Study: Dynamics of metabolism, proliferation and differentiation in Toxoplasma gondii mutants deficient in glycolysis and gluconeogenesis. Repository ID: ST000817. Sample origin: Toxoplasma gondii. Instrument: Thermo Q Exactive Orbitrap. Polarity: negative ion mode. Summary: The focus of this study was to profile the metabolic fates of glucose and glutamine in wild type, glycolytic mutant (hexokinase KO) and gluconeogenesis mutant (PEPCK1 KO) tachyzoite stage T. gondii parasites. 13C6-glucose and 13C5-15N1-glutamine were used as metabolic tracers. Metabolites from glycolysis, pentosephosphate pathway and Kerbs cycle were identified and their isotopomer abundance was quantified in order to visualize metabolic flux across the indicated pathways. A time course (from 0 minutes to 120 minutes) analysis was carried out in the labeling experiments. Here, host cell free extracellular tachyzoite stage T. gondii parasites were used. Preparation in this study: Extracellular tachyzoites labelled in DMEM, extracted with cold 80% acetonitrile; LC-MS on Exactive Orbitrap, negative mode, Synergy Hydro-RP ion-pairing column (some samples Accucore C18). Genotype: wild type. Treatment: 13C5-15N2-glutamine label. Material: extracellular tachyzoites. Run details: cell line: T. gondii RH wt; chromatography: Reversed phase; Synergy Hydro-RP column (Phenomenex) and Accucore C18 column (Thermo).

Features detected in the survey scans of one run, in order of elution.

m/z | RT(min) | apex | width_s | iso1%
594.212 | 16.27 | 4.0e4 | 6 | -
307.229 | 16.28 | 1.2e5 | 5 | -
546.282 | 16.29 | 2.9e5 | 8 | 29
304.219 | 16.29 | 2.0e5 | 5 | -
188.898 | 16.29 | 3.6e4 | 2 | -
139.006 | 16.29 | 1.7e5 | 8 | -
303.215 | 16.29 | 1.2e5 | 5 | -
585.292 | 16.29 | 1.1e5 | 4 | -
299.202 | 16.29 | 9.6e4 | 5 | 34
510.237 | 16.29 | 6.0e4 | 6 | -
604.241 | 16.29 | 5.4e4 | 3 | -
529.314 | 16.29 | 5.3e4 | 6 | -
410.238 | 16.29 | 4.5e4 | 10 | -
228.798 | 16.29 | 4.4e4 | 5 | -
105.959 | 16.30 | 3.0e5 | 2 | -
536.253 | 16.30 | 1.9e5 | 9 | 31
153.018 | 16.30 | 3.4e4 | 3 | -
281.248 | 16.30 | 7.3e4 | 9 | -
673.482 | 16.30 | 5.6e4 | 9 | -
699.497 | 16.30 | 5.5e4 | 3 | -
953.540 | 16.30 | 5.0e4 | 5 | -
734.507 | 16.30 | 4.6e4 | 7 | -
500.279 | 16.30 | 4.4e4 | 6 | -
311.223 | 16.31 | 8.0e4 | 3 | -
615.169 | 16.31 | 5.8e4 | 5 | -
643.556 | 16.31 | 5.4e4 | 2 | -
614.270 | 16.31 | 5.0e4 | 6 | -
857.520 | 16.31 | 3.4e4 | 2 | -
590.348 | 16.31 | 1.6e5 | 13 | -
480.299 | 16.31 | 1.4e5 | 5 | -
591.464 | 16.31 | 7.3e4 | 16 | -
339.216 | 16.31 | 4.9e4 | 4 | -
179.055 | 16.31 | 4.0e4 | 6 | -
528.310 | 16.31 | 1.7e5 | 7 | -
368.236 | 16.31 | 4.8e4 | 10 | -
137.035 | 16.31 | 4.1e4 | 3 | -
626.557 | 16.32 | 5.8e4 | 9 | -
181.881 | 16.32 | 3.6e4 | 2 | -
865.576 | 16.32 | 3.5e4 | 4 | -
309.208 | 16.32 | 3.5e4 | 3 | -
466.321 | 16.32 | 5.7e4 | 11 | -
263.165 | 16.33 | 1.0e5 | 5 | -
312.971 | 16.33 | 8.1e4 | 5 | -
314.968 | 16.33 | 7.8e4 | 4 | -
635.321 | 16.33 | 6.8e4 | 13 | -
258.819 | 16.33 | 4.6e4 | 3 | -
227.129 | 16.33 | 4.3e4 | 5 | -
257.212 | 16.33 | 3.5e4 | 7 | -
626.970 | 16.33 | 4.7e4 | 2 | -
270.798 | 16.33 | 3.4e4 | 3 | -
105.959 | 16.34 | 3.1e5 | 2 | -
319.228 | 16.34 | 1.3e5 | 9 | 26
179.840 | 16.34 | 1.1e5 | 42 | -
589.336 | 16.34 | 5.0e4 | 1 | -
360.974 | 16.34 | 4.3e4 | 3 | -
903.524 | 16.34 | 3.9e4 | 3 | -
358.977 | 16.34 | 3.7e4 | 3 | -
215.009 | 16.34 | 6.9e4 | 3 | -
201.149 | 16.34 | 4.7e4 | 7 | -
626.140 | 16.34 | 3.8e4 | 3 | -
139.006 | 16.35 | 2.1e5 | 6 | -
486.155 | 16.35 | 4.2e4 | 2 | -
307.205 | 16.35 | 3.9e4 | 6 | -
474.177 | 16.35 | 3.9e4 | 2 | -
139.075 | 16.35 | 3.6e4 | 2 | -
343.249 | 16.35 | 4.0e4 | 10 | -
215.092 | 16.35 | 4.0e4 | 3 | -
105.959 | 16.36 | 3.3e5 | 4 | -
272.231 | 16.36 | 1.6e5 | 13 | -
113.988 | 16.36 | 4.2e4 | 3 | -
503.298 | 16.36 | 4.1e4 | 4 | -
751.540 | 16.37 | 5.5e4 | 18 | -
339.216 | 16.37 | 5.0e4 | 6 | -
253.145 | 16.37 | 3.5e4 | 5 | -
222.158 | 16.37 | 9.4e4 | 5 | -
219.984 | 16.37 | 4.5e4 | 3 | -
427.087 | 16.37 | 3.7e4 | 3 | -
855.596 | 16.37 | 3.6e4 | 2 | -
491.386 | 16.38 | 4.7e4 | 13 | -
316.948 | 16.38 | 4.0e4 | 4 | -
211.134 | 16.38 | 3.4e4 | 3 | -
187.061 | 16.39 | 3.8e4 | 8 | -
266.834 | 16.39 | 2.7e5 | 5 | -
262.840 | 16.39 | 2.3e5 | 6 | -
247.170 | 16.39 | 1.0e5 | 4 | -
268.831 | 16.39 | 8.8e4 | 5 | -
532.303 | 16.39 | 8.0e4 | 10 | -
447.144 | 16.39 | 5.3e4 | 2 | -
257.131 | 16.39 | 4.6e4 | 2 | -
474.178 | 16.39 | 4.5e4 | 1 | -
617.522 | 16.39 | 4.2e4 | 4 | -
695.467 | 16.39 | 4.2e4 | 7 | -
828.577 | 16.39 | 3.7e4 | 6 | -
155.034 | 16.39 | 3.6e4 | 9 | -
380.160 | 16.39 | 6.3e4 | 4 | -
327.254 | 16.39 | 5.1e4 | 9 | -
225.149 | 16.39 | 4.2e4 | 7 | -
544.266 | 16.40 | 6.2e4 | 5 | -
416.339 | 16.40 | 4.3e4 | 4 | -
641.540 | 16.40 | 4.2e4 | 5 | -
